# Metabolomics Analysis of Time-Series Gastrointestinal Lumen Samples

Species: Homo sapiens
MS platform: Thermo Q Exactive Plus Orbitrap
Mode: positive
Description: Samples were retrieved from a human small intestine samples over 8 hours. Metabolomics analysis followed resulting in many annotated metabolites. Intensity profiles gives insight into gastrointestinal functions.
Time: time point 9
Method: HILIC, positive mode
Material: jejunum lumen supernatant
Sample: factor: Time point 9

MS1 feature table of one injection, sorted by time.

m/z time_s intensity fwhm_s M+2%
214.145 19 5.6e5 2 -
77.039 19 1.6e6 2 -
61.040 19 5.8e5 9 -
214.030 19 5.1e5 3 -
88.112 19 1.0e6 3 -
72.081 19 2.2e5 25 -
214.148 20 6.2e5 5 -
102.128 20 1.4e6 1 -
100.078 20 1.9e5 1 -
214.144 21 4.6e5 1 -
101.079 21 6.4e5 12 -
123.100 22 7.5e5 1 -
60.045 22 9.6e5 1 -
60.045 23 8.7e5 1 -
144.982 24 1.0e6 49 -
214.030 24 5.0e5 4 -
102.128 24 1.4e6 1 -
88.112 24 8.8e5 3 -
198.177 24 2.4e5 3 -
77.039 24 1.7e6 2 -
214.034 24 5.8e5 6 -
102.128 25 1.4e6 3 -
80.050 25 2.4e5 10 -
88.112 26 8.5e5 3 -
102.128 26 1.3e6 1 -
198.182 27 2.4e5 2 -
77.039 27 1.6e6 2 -
102.128 27 1.4e6 4 -
80.050 27 2.8e5 16 -
60.045 28 9.1e5 7 -
61.040 28 5.1e5 1 -
214.145 28 5.0e5 1 -
214.071 28 2.8e5 4 -
214.029 29 2.3e5 2 -
214.148 29 6.5e5 4 -
61.040 29 5.2e5 2 -
124.087 30 3.3e5 7 -
101.079 30 6.7e5 8 -
196.166 30 2.3e5 2 -
214.144 30 4.4e5 1 -
88.112 31 8.9e5 5 -
214.031 31 5.7e5 1 -
198.182 31 2.1e5 2 -
123.100 31 9.4e5 9 -
61.040 32 6.0e5 3 -
214.144 33 3.6e5 1 -
214.033 33 5.9e5 2 -
114.092 33 4.6e5 16 -
214.109 33 2.2e5 5 -
102.128 33 1.4e6 3 -
214.067 33 1.9e5 5 -
60.045 34 9.3e5 2 -
88.112 34 7.5e5 1 -
214.036 34 3.9e5 2 -
92.037 34 3.2e5 2 -
102.128 35 1.3e6 3 -
60.045 35 8.6e5 1 -
101.079 35 5.9e5 2 -
88.112 35 8.1e5 3 -
214.032 36 6.0e5 3 -
214.150 36 4.6e5 2 -
60.045 36 9.1e5 1 -
77.039 37 1.9e6 8 -
142.004 37 2.0e5 19 -
198.177 37 2.3e5 2 -
214.029 38 3.7e5 2 -
88.112 38 9.1e5 2 -
61.040 38 5.7e5 6 -
123.100 39 7.1e5 1 -
214.146 40 5.5e5 1 -
60.045 40 8.2e5 1 -
88.112 40 8.7e5 1 -
101.079 40 6.3e5 6 -
114.092 40 4.2e5 12 -
102.128 41 1.1e6 1 -
123.100 41 9.0e5 1 -
60.045 41 8.5e5 2 -
77.039 42 1.7e6 3 -
142.004 42 2.2e5 7 -
72.081 43 2.0e5 2 -
214.145 44 4.9e5 1 -
60.045 44 8.4e5 3 -
101.079 44 6.3e5 2 -
214.150 44 4.4e5 1 -
74.097 45 2.4e6 1 -
214.033 45 5.9e5 1 -
123.100 45 8.1e5 2 -
60.045 47 9.2e5 3 -
101.079 47 5.9e5 1 -
61.040 47 6.0e5 10 -
214.030 48 4.4e5 3 -
88.112 48 8.6e5 2 -
101.079 48 6.2e5 1 -
89.060 48 1.8e5 7 -
72.081 49 2.3e5 43 -
101.079 50 5.8e5 2 -
77.039 50 1.8e6 22 -
214.144 50 4.2e5 4 -
60.045 50 8.6e5 1 -
60.045 51 8.8e5 3 -
